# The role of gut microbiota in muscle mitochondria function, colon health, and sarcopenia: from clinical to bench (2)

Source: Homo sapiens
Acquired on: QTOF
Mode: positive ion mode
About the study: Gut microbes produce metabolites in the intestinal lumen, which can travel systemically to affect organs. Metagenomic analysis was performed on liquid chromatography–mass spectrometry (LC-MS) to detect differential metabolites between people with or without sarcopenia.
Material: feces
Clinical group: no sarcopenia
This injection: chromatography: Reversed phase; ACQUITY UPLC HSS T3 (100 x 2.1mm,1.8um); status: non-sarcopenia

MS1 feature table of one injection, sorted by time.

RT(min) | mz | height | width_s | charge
11.97 | 695.521 | 2.8e2 | 4 | -
11.98 | 438.377 | 2.3e2 | 4 | -
12.01 | 535.270 | 1.2e3 | 5 | 1
12.03 | 529.889 | 1.1e3 | 5 | 1
12.04 | 570.915 | 7.1e2 | 4 | -
12.05 | 487.360 | 4.2e2 | 4 | -
12.05 | 101.071 | 3.9e2 | 2 | -
12.05 | 457.349 | 3.0e2 | 4 | -
12.06 | 130.159 | 4.7e2 | 58 | -
12.06 | 327.227 | 7.6e2 | 3 | -
12.06 | 229.141 | 3.6e2 | 6 | -
12.07 | 158.964 | 4.3e2 | 23 | -
12.07 | 399.307 | 3.7e2 | 2 | -
12.08 | 244.954 | 8.5e2 | 2 | -
12.08 | 184.889 | 5.2e2 | 2 | -
12.09 | 491.232 | 4.2e2 | 2 | -
12.12 | 360.958 | 1.0e3 | 2 | -
12.12 | 278.955 | 8.5e2 | 2 | -
12.12 | 335.256 | 6.8e2 | 6 | -
12.13 | 141.040 | 5.8e2 | 2 | -
12.13 | 436.944 | 5.3e2 | 2 | -
12.13 | 126.022 | 4.5e2 | 2 | -
12.14 | 282.013 | 1.1e3 | 2 | -
12.14 | 82.998 | 9.3e2 | 2 | -
12.14 | 480.978 | 8.2e2 | 2 | -
12.15 | 556.964 | 1.0e3 | 3 | -
12.15 | 354.941 | 7.4e2 | 10 | -
12.16 | 102.969 | 5.1e2 | 11 | -
12.16 | 512.930 | 4.1e2 | 4 | -
12.16 | 730.930 | 1.2e3 | 3 | -
12.16 | 654.944 | 1.1e3 | 4 | -
12.16 | 187.065 | 7.3e2 | 9 | -
12.16 | 576.935 | 5.1e2 | 2 | -
12.16 | 888.917 | 4.6e2 | 2 | -
12.16 | 317.958 | 3.7e2 | 2 | -
12.16 | 812.934 | 3.2e2 | 2 | -
12.17 | 315.006 | 1.3e3 | 4 | -
12.17 | 432.926 | 1.2e3 | 4 | -
12.17 | 158.997 | 1.2e3 | 12 | -
12.17 | 590.914 | 7.4e2 | 3 | -
12.17 | 418.946 | 6.6e2 | 4 | -
12.17 | 434.922 | 4.7e2 | 5 | -
12.17 | 200.023 | 3.7e2 | 4 | -
12.17 | 592.910 | 3.3e2 | 2 | -
12.17 | 345.053 | 3.2e2 | 4 | -
12.18 | 175.028 | 6.4e2 | 11 | -
12.18 | 292.910 | 3.3e2 | 3 | -
12.20 | 199.001 | 8.3e2 | 7 | -
12.20 | 315.964 | 7.1e2 | 5 | -
12.20 | 356.940 | 6.9e2 | 9 | -
12.20 | 100.957 | 3.9e2 | 6 | -
12.20 | 261.102 | 2.6e2 | 4 | -
12.21 | 514.928 | 3.5e2 | 5 | -
12.21 | 374.938 | 6.6e2 | 9 | -
12.25 | 344.985 | 5.7e2 | 8 | -
12.26 | 280.955 | 2.7e2 | 3 | -
12.29 | 278.955 | 3.9e2 | 10 | -
12.31 | 104.993 | 1.0e3 | 11 | -
12.31 | 335.255 | 3.3e2 | 10 | -
12.35 | 272.937 | 3.3e2 | 3 | -
12.40 | 227.125 | 1.2e3 | 18 | -
12.40 | 80.948 | 4.6e2 | 6 | -
12.40 | 74.932 | 7.1e2 | 3 | -
12.41 | 87.044 | 8.1e2 | 15 | -
12.41 | 89.060 | 4.6e2 | 18 | -
12.42 | 107.070 | 5.2e2 | 19 | -
12.45 | 205.143 | 3.3e2 | 13 | -
12.47 | 104.993 | 6.2e2 | 14 | -
12.49 | 338.967 | 4.0e2 | 6 | -
12.50 | 262.982 | 4.4e2 | 6 | -
12.57 | 74.932 | 2.5e2 | 7 | -
12.58 | 159.992 | 4.0e2 | 16 | -
12.60 | 100.076 | 4.3e2 | 29 | -
12.60 | 102.969 | 3.1e2 | 3 | -
12.62 | 107.967 | 4.7e2 | 15 | -
12.63 | 80.948 | 2.4e2 | 4 | -
12.64 | 175.028 | 3.3e2 | 7 | -
12.76 | 218.974 | 3.9e2 | 15 | -
12.81 | 194.963 | 4.9e2 | 17 | -
12.81 | 142.938 | 4.2e2 | 33 | -
12.83 | 136.922 | 1.1e3 | 28 | -
12.88 | 87.938 | 5.4e2 | 27 | -
12.92 | 146.978 | 4.5e2 | 51 | -
12.95 | 94.041 | 4.3e2 | 70 | -
12.97 | 116.438 | 4.3e2 | 22 | -
12.97 | 100.076 | 2.8e2 | 6 | -
13.00 | 144.982 | 8.2e2 | 38 | -
13.02 | 81.938 | 3.0e2 | 9 | -
13.04 | 74.932 | 4.1e2 | 10 | -
13.04 | 234.890 | 3.3e2 | 19 | -
13.11 | 90.936 | 3.5e2 | 8 | -
13.15 | 100.076 | 3.1e2 | 12 | -
13.16 | 81.938 | 3.4e2 | 8 | -
13.17 | 90.936 | 2.8e2 | 2 | -
13.24 | 85.944 | 2.6e2 | 6 | -
13.27 | 99.925 | 3.6e2 | 9 | -
13.28 | 116.928 | 2.5e2 | 3 | -
13.29 | 140.951 | 4.9e2 | 47 | -
13.31 | 74.932 | 3.3e2 | 11 | -
13.33 | 130.966 | 3.9e2 | 39 | -
13.34 | 55.935 | 3.0e2 | 9 | -
13.34 | 85.944 | 2.7e2 | 4 | -
13.35 | 94.041 | 3.4e2 | 18 | -
13.38 | 99.925 | 3.3e2 | 3 | -
13.39 | 183.953 | 2.3e2 | 6 | -
13.40 | 126.999 | 3.4e2 | 10 | -
13.41 | 170.982 | 2.7e2 | 7 | -
13.43 | 217.038 | 2.6e2 | 6 | -
13.43 | 98.962 | 1.2e3 | 37 | -
13.43 | 91.015 | 3.2e2 | 8 | -
13.45 | 100.076 | 2.9e2 | 6 | -
13.46 | 158.020 | 3.6e2 | 7 | -
13.47 | 99.925 | 2.9e2 | 4 | -
13.47 | 71.930 | 2.8e2 | 7 | -
13.48 | 81.070 | 2.5e2 | 7 | -
13.51 | 234.890 | 3.0e2 | 8 | -
13.51 | 259.939 | 2.9e2 | 8 | -
13.52 | 233.004 | 3.6e2 | 6 | -
13.53 | 184.045 | 3.2e2 | 6 | -
13.54 | 217.038 | 3.8e2 | 6 | -
13.56 | 100.957 | 4.1e2 | 51 | -
13.56 | 131.974 | 3.8e2 | 35 | -
13.58 | 91.015 | 3.3e2 | 15 | -
13.62 | 116.927 | 3.0e2 | 9 | -
13.63 | 101.009 | 2.9e2 | 6 | -
13.65 | 148.977 | 3.0e2 | 4 | -
13.65 | 85.944 | 3.0e2 | 4 | -
13.67 | 159.033 | 3.1e2 | 15 | -
13.67 | 81.070 | 2.8e2 | 7 | -
13.69 | 100.974 | 2.8e2 | 7 | -
13.71 | 137.987 | 3.4e2 | 5 | -
13.72 | 55.935 | 3.7e2 | 28 | -
13.72 | 234.890 | 3.2e2 | 3 | -
13.75 | 81.938 | 2.8e2 | 6 | -
13.78 | 130.966 | 3.3e2 | 9 | -
13.80 | 100.974 | 3.6e2 | 12 | -
13.83 | 233.002 | 3.6e2 | 5 | -
13.84 | 80.948 | 3.6e2 | 15 | -
13.85 | 184.045 | 3.3e2 | 8 | -
13.86 | 54.987 | 3.1e2 | 3 | -
13.92 | 158.019 | 3.7e2 | 17 | -
